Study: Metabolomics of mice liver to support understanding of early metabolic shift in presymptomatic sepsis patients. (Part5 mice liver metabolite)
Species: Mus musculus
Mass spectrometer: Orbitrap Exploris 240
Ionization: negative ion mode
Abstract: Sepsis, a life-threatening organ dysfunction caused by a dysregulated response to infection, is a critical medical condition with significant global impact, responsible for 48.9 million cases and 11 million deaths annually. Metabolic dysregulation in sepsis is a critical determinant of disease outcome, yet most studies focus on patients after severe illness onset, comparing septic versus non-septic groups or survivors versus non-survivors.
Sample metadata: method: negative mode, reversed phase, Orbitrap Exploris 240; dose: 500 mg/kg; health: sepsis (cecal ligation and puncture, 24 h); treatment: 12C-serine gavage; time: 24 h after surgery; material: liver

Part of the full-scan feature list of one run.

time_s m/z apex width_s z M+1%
84 172.868 1.3e5 8 - -
84 206.103 1.3e5 3 - -
84 256.955 8.8e4 10 - -
84 146.082 8.0e4 3 - -
84 238.858 6.3e4 7 - -
84 210.885 6.2e4 7 - -
84 98.907 5.7e4 5 - -
84 92.920 4.6e4 5 - -
84 248.887 4.4e4 6 - -
84 315.085 3.3e4 3 - -
84 228.960 3.0e4 10 - -
84 150.983 3.0e4 23 - -
85 257.914 6.5e4 45 - -
85 138.907 5.5e4 8 - -
85 197.890 4.5e4 8 - -
85 153.900 4.1e4 11 - -
85 193.877 3.6e4 8 - -
85 149.887 3.4e4 8 - -
85 232.764 2.9e4 5 - -
86 334.838 5.1e4 18 1 21
87 343.995 9.9e4 17 1 12
87 123.902 9.8e4 12 - -
87 210.950 3.2e4 18 - -
88 259.986 1.6e5 3 - -
88 256.059 1.1e5 3 - -
88 308.971 1.0e5 5 - -
88 319.000 8.6e4 6 - -
88 249.958 6.8e4 2 - -
88 580.851 5.9e4 2 - -
88 283.078 4.7e4 2 - -
88 258.056 4.7e4 2 - -
88 310.968 3.9e4 6 - -
88 142.051 3.1e4 4 - -
89 220.083 4.3e4 6 - -
89 382.921 3.6e4 5 - -
90 237.934 1.5e5 3 - -
90 275.907 1.2e5 3 - -
90 247.962 8.7e4 3 - -
90 356.973 5.0e4 5 - -
90 380.924 4.3e4 6 - -
91 354.976 1.7e5 5 - -
91 365.005 8.6e4 5 - -
92 179.936 1.7e5 34 - -
92 133.907 1.4e5 8 - -
92 85.947 1.3e5 3 - -
92 119.907 1.0e5 4 - -
92 252.916 9.9e4 5 - -
92 275.919 9.6e4 36 - -
92 101.934 7.9e4 4 - -
92 352.854 7.8e4 5 - -
92 169.907 7.1e4 12 - -
92 220.909 7.0e4 36 - -
92 130.936 6.9e4 4 - -
92 158.908 6.8e4 6 - -
92 125.899 6.4e4 10 - -
92 463.794 6.3e4 6 - -
92 141.912 5.6e4 41 - -
92 195.907 4.6e4 11 - -
92 99.926 4.6e4 4 - -
92 150.876 4.0e4 8 - -
92 151.897 3.6e4 8 - -
92 202.929 2.9e4 5 - -
93 248.904 1.4e5 4 - -
93 303.913 1.2e5 5 - -
93 177.903 1.1e5 4 - -
93 162.893 1.0e5 4 - -
93 91.912 1.0e5 9 - -
93 154.947 1.0e5 29 - -
93 130.062 1.0e5 4 - -
93 160.061 9.8e4 4 - -
93 156.895 9.1e4 3 - -
93 315.864 6.8e4 6 - -
93 159.894 6.5e4 4 - -
93 200.933 6.3e4 19 - -
93 146.931 6.1e4 5 - -
93 160.893 6.0e4 11 - -
93 161.894 5.8e4 3 - -
93 205.936 5.2e4 27 - -
93 461.795 5.0e4 6 1 28
93 190.888 4.6e4 3 - -
93 164.895 3.8e4 4 - -
93 158.893 3.8e4 4 - -
93 161.926 3.5e4 10 - -
93 277.937 3.5e4 4 - -
93 117.936 3.3e4 46 - -
93 192.890 3.1e4 4 - -
93 191.020 3.0e4 7 - -
93 187.889 3.0e4 4 - -
93 93.909 2.9e4 8 - -
93 181.907 2.9e4 6 - -
94 344.866 9.5e4 6 1 12
94 305.013 7.8e4 3 - -
94 196.941 5.3e4 49 - -
94 212.882 4.9e4 3 - -
94 193.877 4.4e4 5 - -
96 221.902 1.2e5 4 - -
96 115.004 1.1e5 4 - -
96 257.879 5.4e4 4 - -
96 232.939 5.1e4 3 - -
96 177.913 4.1e4 4 - -
96 259.876 2.9e4 2 - -
96 332.864 2.8e4 3 - -
96 125.018 5.6e4 3 - -
96 228.081 3.5e4 4 - -
98 102.934 7.5e4 10 - -
99 216.871 3.3e4 6 - -
99 246.965 3.8e4 41 - -
99 159.860 3.0e4 14 - -
100 148.879 1.0e5 39 - -
100 230.843 5.8e4 28 - -
101 189.870 1.3e5 28 - -
101 213.873 1.2e5 13 - -
101 165.844 7.8e4 28 - -
101 157.863 4.4e4 13 - -
102 242.887 6.9e4 13 - -
102 119.908 6.5e4 5 - -
102 145.881 6.4e4 13 - -
102 295.882 4.4e4 14 - -
102 173.876 4.1e4 13 - -
104 338.859 5.6e4 37 - -
104 191.867 3.1e4 26 - -
105 153.912 1.4e5 29 - -
105 123.878 1.0e5 29 - -
105 265.890 9.0e4 28 - -
105 102.933 7.4e4 7 - -
105 123.902 1.6e5 10 - -
105 129.867 1.6e5 29 - -
105 293.885 1.2e5 28 - -
105 143.884 9.8e4 28 - -
105 201.136 5.6e4 3 - -
105 171.879 4.6e4 14 - -
105 309.856 4.3e4 36 - -
105 228.897 3.2e4 19 - -
108 228.846 9.1e4 28 - -
108 210.879 6.6e4 13 - -
108 240.872 5.2e4 36 - -
108 136.902 4.3e4 24 - -
108 496.790 4.3e4 37 1 31
108 297.827 3.2e4 22 - -
108 455.787 3.0e4 28 1 27
108 238.875 1.6e5 28 - -
108 155.910 5.5e4 28 - -
108 254.982 5.4e4 4 - -
108 455.758 3.0e4 42 - -
108 218.868 2.9e4 20 - -
110 328.982 1.5e5 3 - -
110 250.965 1.0e5 3 - -
110 262.003 1.0e5 3 - -
110 128.878 9.4e4 9 - -
110 582.866 7.0e4 3 - -
110 217.004 6.8e4 2 - -
110 240.937 6.6e4 3 - -
110 183.848 6.3e4 4 - -
110 270.010 5.4e4 3 - -
110 339.839 4.5e4 10 - -
110 238.858 4.3e4 6 - -
110 98.907 4.2e4 13 - -
110 213.918 4.2e4 4 - -
110 189.858 4.2e4 10 - -
110 248.887 4.0e4 9 - -
110 193.877 3.7e4 9 - -
110 203.890 3.4e4 6 - -
110 466.792 3.3e4 42 - -
110 149.887 3.2e4 13 - -
110 524.860 3.0e4 3 - -
110 240.855 2.9e4 11 - -
110 285.909 3.0e4 42 - -
110 258.916 3.0e4 10 - -
112 123.902 1.5e5 16 - -
112 465.787 9.5e4 45 - -
112 221.947 6.2e4 19 - -
112 500.785 3.7e4 28 - -
113 511.793 1.2e5 36 1 27
113 453.786 6.6e4 27 - -
113 498.785 5.2e4 28 - -
113 188.933 4.0e4 54 - -
113 263.866 3.8e4 27 - -
113 611.719 3.5e4 6 1 36
113 177.957 2.9e4 20 - -
113 336.859 1.7e5 24 1 12
113 180.900 1.6e5 49 - -
113 307.856 1.4e5 36 - -
113 239.903 1.2e5 43 - -
113 656.715 8.9e4 17 - -
113 326.830 6.9e4 9 - -
113 494.790 6.2e4 35 1 29
113 210.884 5.0e4 11 - -
113 182.897 4.9e4 36 - -
113 308.864 3.5e4 5 - -
113 482.790 3.1e4 22 1 47
114 231.871 8.1e4 48 - -
115 285.853 4.7e4 15 - -
115 203.104 3.9e4 3 - -
115 267.887 3.7e4 27 - -
115 167.928 3.1e4 15 - -
115 211.918 4.2e4 23 - -
115 185.884 3.0e4 29 - -
116 221.842 1.6e5 31 - -
116 203.844 3.8e4 28 - -
116 223.839 3.6e4 11 - -
